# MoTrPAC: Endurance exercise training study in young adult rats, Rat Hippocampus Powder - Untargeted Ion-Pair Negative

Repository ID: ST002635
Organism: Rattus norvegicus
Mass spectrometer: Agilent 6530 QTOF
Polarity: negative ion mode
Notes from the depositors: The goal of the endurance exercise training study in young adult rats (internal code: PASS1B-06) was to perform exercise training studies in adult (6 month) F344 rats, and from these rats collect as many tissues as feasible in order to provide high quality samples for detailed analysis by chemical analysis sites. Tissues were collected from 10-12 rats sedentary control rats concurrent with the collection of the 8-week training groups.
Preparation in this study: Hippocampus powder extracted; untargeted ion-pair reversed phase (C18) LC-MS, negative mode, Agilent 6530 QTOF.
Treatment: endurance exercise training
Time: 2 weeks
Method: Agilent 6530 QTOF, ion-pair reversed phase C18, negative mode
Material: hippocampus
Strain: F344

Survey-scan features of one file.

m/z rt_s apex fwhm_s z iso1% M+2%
512.114 634 1.6e3 7 - - -
960.523 634 1.6e3 6 1 58 -
854.123 634 1.4e3 9 - - -
1044.545 635 2.1e3 8 1 57 -
515.090 635 1.4e3 8 - - -
146.966 637 5.3e3 13 - - -
1041.570 637 2.6e3 7 1 46 23
645.012 637 1.5e3 6 - - -
601.009 638 6.5e3 7 1 20 -
622.991 638 3.4e3 7 1 21 -
686.036 638 1.5e3 7 - - -
685.985 638 1.2e3 6 - - -
707.967 639 1.4e3 7 - - -
665.154 640 2.8e3 8 1 34 -
708.123 640 2.4e3 7 1 49 -
847.137 640 1.7e3 7 1 40 -
1088.570 640 1.6e3 9 1 52 -
771.115 640 1.2e3 5 - - -
688.142 641 1.7e3 9 - - -
543.965 641 1.2e3 11 - - -
828.113 642 2.0e3 7 1 32 -
891.107 642 2.0e3 7 1 43 -
533.174 642 1.8e3 6 - - -
771.070 642 1.7e3 7 1 40 -
869.122 642 1.6e3 9 1 47 -
463.114 643 1.7e3 7 - - -
991.209 644 6.3e3 7 1 39 22
482.962 645 3.2e3 9 1 16 -
1013.191 645 2.3e3 7 1 56 26
621.038 646 3.7e3 8 1 23 -
638.031 647 3.6e3 8 1 32 -
551.201 647 1.4e3 3 - - -
814.404 648 1.9e3 4 - - -
419.988 648 1.6e3 7 - - -
865.027 648 1.2e3 8 - - -
342.044 649 3.6e3 6 - - -
707.078 649 3.3e3 6 1 29 -
1192.089 649 3.2e3 6 1 46 15
1006.167 649 2.7e3 4 - - -
1028.147 649 2.4e3 4 1 50 -
432.126 649 2.1e3 10 - - -
1050.129 649 1.7e3 4 - - -
729.059 649 1.6e3 5 - - -
826.013 649 1.3e3 5 - - -
302.052 650 3.6e3 9 - - -
1170.107 650 1.2e3 5 - - -
871.022 651 5.4e3 7 1 35 16
755.076 651 3.0e3 7 1 26 -
776.110 651 1.9e3 8 1 35 -
1087.134 651 1.4e3 5 - - -
893.004 652 2.2e3 9 1 32 -
827.057 652 1.8e3 8 - - -
728.153 653 5.3e3 7 1 34 -
766.067 653 3.3e3 7 1 31 -
603.957 653 3.2e3 6 - - -
587.980 653 1.5e3 8 - - -
1050.938 654 2.7e3 6 1 36 28
1068.904 654 2.1e3 6 1 35 58
1100.915 654 1.8e3 8 1 40 -
625.940 654 1.7e3 6 - - -
561.908 654 1.5e3 8 - - -
606.931 654 1.5e3 6 - - -
549.953 655 3.5e3 8 1 15 -
1078.930 655 3.4e3 6 1 26 -
1065.897 655 2.6e3 6 1 34 -
558.900 655 2.3e3 8 1 24 -
1072.921 655 1.7e3 5 - - -
771.947 655 1.4e3 6 - - -
621.927 655 1.3e3 12 - - -
612.948 656 4.6e3 9 1 18 -
739.203 656 2.0e3 11 1 31 -
634.930 657 2.4e3 11 - - -
768.182 657 1.3e3 7 - - -
652.046 658 6.2e3 7 1 18 11
674.028 658 1.8e3 7 - - -
719.907 658 1.5e3 9 - - -
662.215 662 1.4e3 9 - - -
663.048 664 1.4e3 8 - - -
130.993 671 2.2e3 7 - - -
187.007 671 1.4e3 6 - - -
459.194 672 1.2e3 6 - - -
132.924 673 3.6e3 40 - - -
178.978 673 3.6e3 8 - - -
194.989 673 3.3e3 5 - - -
84.991 673 3.0e3 6 - - -
241.011 673 1.8e3 8 - - -
443.182 673 1.8e3 9 - - -
112.986 674 3.4e3 12 - - -
395.149 674 1.5e3 15 - - -
327.196 675 4.5e3 26 - - -
1146.068 675 3.6e3 9 1 45 -
100.934 675 2.4e3 33 - - -
226.995 676 2.9e3 7 - - -
535.084 677 2.4e3 7 2 43 -
377.190 677 1.8e3 11 - - -
1082.166 677 1.5e3 7 1 69 -
1159.102 678 4.8e3 9 1 45 22
838.129 678 1.6e3 8 - - -
982.022 682 2.4e3 10 - - -
892.073 682 2.2e3 8 - - -
